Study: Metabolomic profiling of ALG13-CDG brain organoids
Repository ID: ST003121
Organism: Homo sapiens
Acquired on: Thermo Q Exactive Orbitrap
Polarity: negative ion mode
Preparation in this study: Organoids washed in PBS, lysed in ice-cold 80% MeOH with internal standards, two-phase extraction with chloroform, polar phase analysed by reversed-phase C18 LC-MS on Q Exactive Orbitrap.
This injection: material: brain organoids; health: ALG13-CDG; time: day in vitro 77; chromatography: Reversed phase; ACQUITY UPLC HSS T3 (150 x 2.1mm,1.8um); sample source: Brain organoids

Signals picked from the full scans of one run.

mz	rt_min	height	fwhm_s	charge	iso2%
378.981	8.95	7.7e5	18	-	-
144.035	8.95	6.9e5	13	-	-
301.053	8.96	2.9e6	9	1	9
418.229	8.96	5.5e5	13	1	-
89.025	8.97	5.9e6	2	-	-
316.980	8.97	7.6e5	14	-	-
420.226	8.97	7.3e5	14	1	51
113.036	8.98	6.2e5	8	-	-
197.808	8.98	1.2e7	4	-	-
135.895	8.98	5.5e6	4	-	-
92.928	8.99	1.8e6	16	-	-
94.925	8.99	1.5e6	16	-	-
173.014	8.99	6.1e5	10	-	-
125.001	9.00	9.8e6	2	1	69
154.928	9.00	3.6e6	19	-	-
165.837	9.00	3.4e6	21	-	-
164.840	9.00	2.0e6	20	-	-
156.925	9.00	1.1e6	19	-	-
166.835	9.00	9.7e5	19	1	34
164.838	9.00	8.4e5	20	-	-
163.840	9.01	3.6e6	21	-	-
162.843	9.01	2.2e6	20	-	-
157.026	9.01	1.5e6	8	-	-
167.835	9.01	1.2e6	21	-	-
216.093	9.01	8.2e5	22	-	-
476.959	9.01	6.7e5	21	-	-
166.837	9.01	6.5e5	20	-	-
218.090	9.01	6.3e5	22	-	-
252.880	9.02	4.5e6	4	-	-
250.880	9.02	3.1e6	3	-	-
248.880	9.02	1.9e6	3	-	-
251.881	9.02	1.7e6	3	-	-
162.839	9.02	1.0e6	8	-	-
251.878	9.02	8.2e5	3	-	-
256.880	9.02	6.0e5	3	-	-
135.895	9.03	1.1e7	3	1	-
187.001	9.03	5.2e6	2	-	-
132.900	9.03	4.8e6	3	-	-
201.802	9.03	3.1e6	4	-	-
249.881	9.03	3.0e6	3	-	-
246.882	9.03	2.7e6	3	-	-
254.883	9.03	1.8e6	3	-	-
193.816	9.03	1.6e6	5	-	-
254.878	9.03	1.3e6	4	-	-
203.067	9.03	1.3e6	5	-	-
252.877	9.03	1.0e6	3	-	-
180.060	9.04	2.3e6	2	-	-
160.842	9.04	1.3e6	5	-	-
94.981	9.04	8.4e5	10	-	-
122.976	9.04	6.3e5	6	-	-
229.012	9.05	2.4e6	5	-	-
203.083	9.05	2.2e6	3	-	-
399.948	9.06	2.1e6	7	1	64
196.895	9.07	4.1e6	15	-	-
87.009	9.07	3.3e6	5	-	-
128.035	9.07	2.8e6	4	-	-
306.935	9.07	8.4e5	10	-	-
187.072	9.07	8.0e5	8	-	-
197.059	9.07	6.9e5	13	-	-
203.083	9.08	3.0e6	2	-	-
243.968	9.08	2.4e6	12	-	-
326.988	9.08	8.7e5	10	-	-
303.936	9.08	5.9e5	8	-	-
71.014	9.10	9.2e5	14	-	-
87.009	9.11	3.9e6	5	-	-
229.012	9.11	2.9e6	17	1	-
221.012	9.11	1.3e6	7	-	-
158.061	9.11	6.3e5	14	-	-
304.934	9.13	7.1e5	10	-	-
352.197	9.14	9.3e5	17	1	-
188.950	9.15	9.5e5	12	-	-
187.001	9.16	7.5e6	7	-	-
358.947	9.16	1.3e6	11	1	-
89.034	9.17	2.1e6	2	1	22
89.016	9.17	1.4e6	3	-	-
89.027	9.18	2.8e6	3	-	-
89.002	9.18	1.3e6	9	-	-
89.028	9.18	1.3e6	6	-	-
89.048	9.18	6.9e5	3	-	-
162.020	9.18	9.5e5	27	-	-
144.046	9.18	8.4e5	17	1	-
87.009	9.19	3.6e6	3	-	-
122.025	9.19	2.9e6	6	-	-
144.030	9.19	9.4e5	15	-	-
227.961	9.20	4.3e6	4	-	-
171.006	9.21	1.0e6	2	-	-
228.961	9.21	6.4e5	4	-	-
78.959	9.23	4.9e6	7	-	-
287.052	9.24	1.2e6	11	-	-
217.012	9.24	7.0e5	15	-	-
325.007	9.24	5.7e5	13	-	-
129.039	9.25	1.1e7	7	1	-
218.067	9.25	3.8e6	10	1	-
139.081	9.25	2.3e6	12	-	-
313.051	9.25	5.9e5	9	-	-
125.001	9.26	4.5e6	6	-	-
89.033	9.26	7.0e5	7	-	-
116.929	9.27	1.4e7	6	-	-
115.921	9.27	1.0e7	19	-	-
87.009	9.27	5.0e6	4	-	-
